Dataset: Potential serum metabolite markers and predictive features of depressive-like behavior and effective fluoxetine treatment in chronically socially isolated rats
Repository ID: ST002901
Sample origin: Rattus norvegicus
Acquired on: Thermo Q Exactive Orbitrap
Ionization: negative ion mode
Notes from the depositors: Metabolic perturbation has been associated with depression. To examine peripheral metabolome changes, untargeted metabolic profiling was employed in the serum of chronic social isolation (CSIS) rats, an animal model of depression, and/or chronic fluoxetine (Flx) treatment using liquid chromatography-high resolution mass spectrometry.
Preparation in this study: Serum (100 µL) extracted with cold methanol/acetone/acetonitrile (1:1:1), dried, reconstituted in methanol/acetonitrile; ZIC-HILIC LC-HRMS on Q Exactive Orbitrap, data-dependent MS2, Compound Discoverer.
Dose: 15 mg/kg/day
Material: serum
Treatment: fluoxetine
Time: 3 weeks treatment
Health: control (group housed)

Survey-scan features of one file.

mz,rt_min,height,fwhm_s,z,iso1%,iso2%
187.0200,3.81,8.8e4,16,-,-,-
297.1191,3.81,8.1e4,13,-,-,-
266.0881,3.81,7.0e4,13,-,-,-
197.8087,3.81,6.8e4,13,-,-,-
98.0257,3.81,6.2e4,23,-,-,-
195.8115,3.81,6.2e4,13,-,-,-
181.0185,3.81,6.1e4,20,-,-,-
89.0152,3.81,4.0e4,16,-,-,-
190.0187,3.81,3.5e4,13,-,-,-
196.0552,3.81,3.1e4,10,-,-,-
170.0468,3.81,2.4e4,13,-,-,-
307.1397,3.81,2.2e4,16,-,-,-
232.0829,3.81,1.5e4,43,-,-,-
230.0131,3.86,3.2e5,23,1,10,4
146.0293,3.86,2.2e5,13,-,-,-
244.0635,3.86,2.2e5,16,1,12,-
382.2558,3.86,1.5e5,13,-,-,-
212.0418,3.86,1.3e5,16,-,-,-
274.0739,3.86,1.3e5,13,-,-,-
257.0781,3.86,1.1e5,13,-,-,-
144.0677,3.86,7.3e4,36,-,-,-
243.0670,3.86,5.7e4,13,-,-,-
150.0362,3.86,4.7e4,13,-,-,-
273.0776,3.86,3.5e4,13,-,-,-
249.0074,3.86,2.8e4,13,-,-,-
275.1137,3.86,1.8e4,16,-,-,-
165.9069,3.86,1.5e4,23,-,-,-
186.0463,3.92,4.6e5,23,1,7,22
91.0043,3.92,4.5e5,13,-,-,-
216.0565,3.92,4.4e5,39,1,5,31
203.9977,3.92,3.8e5,20,-,-,-
277.0735,3.92,2.5e5,20,1,14,-
194.0497,3.92,2.2e5,26,-,-,-
246.0668,3.92,2.0e5,23,-,-,-
92.0351,3.92,1.9e5,66,-,-,-
202.0729,3.92,1.3e5,13,-,-,-
115.0221,3.92,8.8e4,29,-,-,-
204.0882,3.92,8.6e4,13,-,-,-
248.0775,3.92,8.6e4,13,-,-,-
85.0300,3.92,8.0e4,16,-,-,-
124.9853,3.92,7.7e4,23,-,-,-
62.9852,3.92,6.9e4,13,-,-,-
372.1775,3.92,6.6e4,13,-,-,-
320.0734,3.92,6.5e4,13,-,-,-
276.0772,3.92,6.5e4,20,-,-,-
214.8806,3.92,6.3e4,16,-,-,-
248.9218,3.92,6.0e4,23,-,-,-
233.0127,3.92,4.8e4,26,-,-,-
163.9093,3.92,4.7e4,20,-,-,-
93.0101,3.92,4.6e4,43,-,-,-
231.0683,3.92,4.4e4,36,-,-,-
201.0582,3.92,4.0e4,42,-,-,-
132.0315,3.92,3.7e4,10,-,-,-
173.0271,3.92,3.6e4,36,-,-,-
297.0614,3.92,3.5e4,16,-,-,-
210.0262,3.92,3.5e4,13,1,25,-
223.0093,3.92,2.9e4,16,-,-,-
158.0469,3.92,2.6e4,10,-,-,-
159.8878,3.92,2.6e4,19,-,-,-
118.0061,3.92,2.3e4,43,-,-,-
237.0369,3.92,2.3e4,20,-,-,-
107.0512,3.92,2.2e4,26,-,-,-
122.8955,3.92,2.2e4,23,-,-,-
145.0325,3.92,2.1e4,10,-,-,-
360.0573,3.92,2.1e4,26,-,-,-
231.9436,3.92,2.0e4,13,-,-,-
260.0232,3.92,2.0e4,26,-,-,-
112.0417,3.92,2.0e4,13,-,-,-
114.0257,3.92,2.0e4,29,-,-,-
191.0107,3.92,1.6e4,23,-,-,-
281.0877,3.92,1.6e4,43,-,-,-
288.9746,3.92,1.5e4,16,-,-,-
223.0577,3.92,1.3e4,29,-,-,-
173.0099,3.92,1.3e4,23,-,-,-
129.9769,3.92,1.1e4,29,-,-,-
131.0474,3.97,5.5e5,13,-,-,-
347.0835,3.97,2.6e5,19,-,-,-
286.1407,3.97,1.4e5,19,1,14,-
245.0475,3.97,1.2e5,26,-,-,-
162.9410,3.97,5.2e4,19,-,-,-
275.0579,3.97,5.1e4,29,-,-,-
312.0572,3.97,4.0e4,13,-,-,-
408.1508,3.97,3.8e4,23,-,-,-
307.0840,3.97,3.6e4,23,-,-,-
261.0786,3.97,3.5e4,33,-,-,-
349.1362,3.97,3.5e4,16,-,-,-
305.0682,3.97,3.1e4,16,-,-,-
637.3956,3.97,3.0e4,16,-,-,-
298.0779,3.97,2.2e4,19,-,-,-
137.0368,3.97,2.1e4,33,-,-,-
291.0891,3.97,2.0e4,29,-,-,-
160.9365,3.97,1.8e4,16,-,-,-
303.0528,3.97,1.8e4,29,-,-,-
466.1926,3.97,1.7e4,13,-,-,-
196.0462,3.97,1.7e4,16,-,-,-
88.0410,4.02,4.9e5,20,1,5,-
233.0840,4.02,1.3e5,13,-,-,-
295.0822,4.02,5.5e4,16,-,-,-
358.0776,4.02,4.5e4,26,-,-,-
263.0941,4.02,3.6e4,19,-,-,-
232.0877,4.02,3.1e4,13,-,-,-
239.0523,4.02,2.5e4,16,-,-,-
273.0422,4.02,2.2e4,29,-,-,-
124.0416,4.02,1.8e4,33,-,-,-
239.9975,4.08,2.2e5,26,1,10,-
115.9221,4.08,1.1e5,68,-,-,-
161.9146,4.08,8.6e4,19,-,-,-
242.0343,4.08,5.3e4,13,-,-,-
160.0414,4.08,5.2e4,26,-,-,-
157.0152,4.08,5.1e4,19,-,-,-
250.0756,4.08,4.5e4,19,-,-,-
125.9301,4.08,4.0e4,143,-,-,-
277.0557,4.08,3.5e4,13,-,-,-
260.0021,4.08,3.2e4,19,-,-,-
419.2567,4.08,2.8e4,26,-,-,-
61.9936,4.08,2.7e4,16,-,-,-
245.8948,4.08,2.5e4,19,-,-,-
244.0511,4.08,2.4e4,33,-,-,-
180.0129,4.08,1.8e4,19,-,-,-
233.0604,4.08,1.5e4,16,-,-,-
116.9223,4.08,1.5e4,76,-,-,-
220.0466,4.13,3.1e5,16,1,10,-
241.8993,4.13,2.4e5,19,-,-,-
89.0289,4.13,1.5e5,13,-,-,-
243.8992,4.13,8.1e4,19,-,-,-
181.9960,4.13,7.8e4,16,-,-,-
225.0443,4.13,3.6e4,16,-,-,-
195.9065,4.13,3.3e4,19,-,-,-
368.0600,4.13,2.9e4,16,-,-,-
103.9213,4.13,2.8e4,19,-,-,-
240.9023,4.13,2.8e4,19,-,-,-
176.0030,4.13,2.3e4,13,-,-,-
186.9066,4.13,2.0e4,16,-,-,-
239.9038,4.13,1.7e4,16,-,-,-
154.0156,4.13,1.4e4,20,-,-,-
147.0250,4.13,1.4e4,36,-,-,-
323.0593,4.13,1.3e4,16,-,-,-
255.0181,4.18,9.6e4,10,-,-,-
186.0416,4.18,9.4e4,20,-,-,-
241.9769,4.18,6.8e4,13,-,-,-
249.0365,4.18,6.3e4,16,-,-,-
583.2670,4.18,6.0e4,29,1,30,-
496.0917,4.18,4.1e4,10,-,-,-
375.0866,4.18,3.7e4,23,-,-,-
333.0284,4.18,3.3e4,16,-,-,-
308.1172,4.18,3.1e4,10,-,-,-
567.1717,4.18,2.7e4,13,-,-,-
291.0177,4.18,2.6e4,13,-,-,-
225.0079,4.18,2.5e4,13,-,-,-
381.0995,4.18,2.4e4,13,-,-,-
172.0625,4.18,2.2e4,30,-,-,-
94.0055,4.18,1.9e4,43,-,-,-
226.0573,4.18,1.9e4,82,-,-,-
366.0676,4.18,1.8e4,20,-,-,-
343.9691,4.18,1.7e4,13,-,-,-
179.0358,4.24,2.0e5,20,1,9,-
135.0465,4.24,1.8e5,16,-,-,-
132.0466,4.24,7.5e4,13,-,-,-
609.3648,4.24,4.9e4,16,1,43,-
758.2891,4.24,4.8e4,13,-,-,-
151.0081,4.24,3.8e4,26,-,-,-
89.0345,4.24,3.1e4,66,-,-,-
182.9975,4.24,2.7e4,20,-,-,-
194.9976,4.24,2.2e4,13,-,-,-
198.0415,4.24,1.6e4,16,-,-,-
215.0680,4.24,1.6e4,13,-,-,-
105.0204,4.30,3.4e5,13,-,-,-
73.0296,4.30,2.8e5,33,-,-,-
303.0720,4.30,1.0e5,23,1,14,-
185.0230,4.30,1.0e5,17,-,-,-
173.9874,4.30,6.9e4,20,-,-,-
100.0413,4.30,4.8e4,20,-,-,-
187.0200,4.30,4.3e4,10,-,-,-
255.0547,4.30,2.6e4,13,-,-,-
135.0300,4.30,1.5e4,46,-,-,-
301.1406,4.30,1.2e4,16,-,-,-
177.0778,4.30,1.0e4,26,-,-,-
297.1530,4.30,8.4e3,23,-,-,-
512.2683,4.35,2.6e5,20,1,29,-
145.0783,4.35,1.6e5,17,-,-,-
89.0288,4.35,7.3e4,23,-,-,-
251.0861,4.35,6.1e4,20,-,-,-
263.0580,4.35,2.8e4,20,-,-,-
314.0814,4.35,2.5e4,17,-,-,-
391.2253,4.35,2.0e4,23,-,-,-
119.0317,4.35,1.9e4,17,-,-,-
195.0604,4.35,1.4e4,13,-,-,-
140.9698,4.35,1.4e4,13,-,-,-
180.0166,4.35,9.2e3,20,-,-,-
94.9816,4.35,8.8e3,26,-,-,-
155.0031,4.41,1.5e5,13,-,-,-
140.0114,4.41,9.8e4,13,-,-,-
231.0988,4.41,7.8e4,17,-,-,-
245.1142,4.41,4.7e4,13,-,-,-
377.1455,4.41,4.5e4,17,-,-,-
218.9972,4.41,4.3e4,17,-,-,-
398.1011,4.41,3.9e4,30,-,-,-
716.2781,4.41,3.8e4,13,1,46,-
249.0628,4.41,3.3e4,13,-,-,-
317.0695,4.41,2.9e4,23,-,-,-
